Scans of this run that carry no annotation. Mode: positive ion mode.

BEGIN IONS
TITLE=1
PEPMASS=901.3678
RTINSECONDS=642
263.2370 4
265.2519 5
339.2909 4
575.5015 13
577.5158 19
579.5385 3
589.5177 18
591.5318 45
593.5464 23
599.5023 8
601.5183 94
602.5229 5
603.5323 100
604.5377 3
605.5511 10
617.5449 32
631.5679 4
883.7773 11
884.7794 4
END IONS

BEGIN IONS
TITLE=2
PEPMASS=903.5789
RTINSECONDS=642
265.2525 3
601.5189 47
602.5227 54
603.5341 96
604.5376 100
605.5499 43
606.5529 49
629.5490 3
630.5544 4
885.7887 3
886.7943 14
END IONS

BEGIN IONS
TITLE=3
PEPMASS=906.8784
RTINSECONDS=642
576.5082 4
577.5129 5
601.5178 8
602.5227 20
603.5278 46
604.5336 79
605.5396 95
606.5456 100
607.5495 81
608.5599 35
609.5629 23
632.5662 4
633.5718 4
889.8013 14
END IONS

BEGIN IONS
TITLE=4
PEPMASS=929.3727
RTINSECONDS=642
263.2365 3
577.5177 4
579.5342 13
599.5029 37
601.5189 38
603.5333 20
605.5481 18
627.5344 32
629.5506 64
631.5657 100
632.5707 3
655.5653 15
893.7938 4
911.8069 35
END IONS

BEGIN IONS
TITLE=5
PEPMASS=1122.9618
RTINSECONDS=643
543.4479 2
545.4500 3
547.4726 3
549.4837 2
569.4578 5
571.4670 3
573.4779 4
575.5031 8
597.4885 2
599.5029 16
601.5192 13
603.5394 1
801.6901 2
823.6846 6
825.6954 26
827.7128 2
849.6992 17
851.7172 9
877.7271 4
1105.9208 3
1105.9606 3
1122.9640 100
END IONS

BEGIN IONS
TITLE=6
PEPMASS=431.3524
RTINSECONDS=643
116.9692 25
134.9794 5
137.0963 4
149.0968 5
163.1128 4
164.0834 7
164.1169 6
165.0916 51
166.0950 41
167.0714 12
167.0976 14
177.0921 5
178.0939 4
191.1065 4
192.1100 5
195.0368 80
205.1217 6
206.1265 8
207.1282 4
237.0830 100
403.3503 7
413.3452 4
END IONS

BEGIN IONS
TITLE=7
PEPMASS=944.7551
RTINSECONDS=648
277.2175 2
489.3537 2
491.3725 5
515.4108 2
599.5043 18
600.5059 3
601.5170 3
613.4837 17
629.4819 3
629.5443 2
630.5575 2
643.5693 2
644.5723 2
645.5800 5
646.5848 6
647.5880 6
769.5999 8
779.6174 2
875.7122 3
893.7242 11
927.8307 4
944.7563 100
END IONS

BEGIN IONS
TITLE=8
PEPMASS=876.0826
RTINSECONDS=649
575.5011 42
576.5070 91
577.5190 47
578.5206 90
601.5204 38
602.5204 100
603.5377 4
604.5392 6
840.7473 3
857.7215 5
858.7562 19
END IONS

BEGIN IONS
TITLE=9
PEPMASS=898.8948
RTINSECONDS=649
264.2678 12
599.5021 54
600.5042 4
601.5174 100
603.5343 4
614.6237 10
881.7555 31
883.7716 6
898.8958 53
END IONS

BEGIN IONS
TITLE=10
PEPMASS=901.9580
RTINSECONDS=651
599.5007 5
600.5069 10
601.5197 51
602.5222 100
603.5323 33
604.5368 64
866.7736 3
884.7768 21
END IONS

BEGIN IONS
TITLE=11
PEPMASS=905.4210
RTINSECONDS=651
575.5023 8
577.5181 4
603.5344 100
604.5392 5
605.5496 96
606.5526 4
607.5649 29
631.5656 12
END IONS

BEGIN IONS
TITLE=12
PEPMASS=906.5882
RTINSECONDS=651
575.5020 4
576.5067 9
577.5146 7
578.5214 3
603.5343 44
604.5376 100
605.5448 92
606.5533 98
607.5577 60
608.5681 32
609.5722 14
631.5641 4
632.5692 13
633.5699 7
889.8182 3
END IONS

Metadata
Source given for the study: Homo sapiens/Rattus norvegicus
Study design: Plasma from obese breast cancer survivors in a clinical weight loss study (low carbohydrate or low fat diet) was profiled by LC-MS, alongside rat plasma and mammary fat pad tissue from a parallel weight loss model.
This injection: method: QTOF positive mode
Title: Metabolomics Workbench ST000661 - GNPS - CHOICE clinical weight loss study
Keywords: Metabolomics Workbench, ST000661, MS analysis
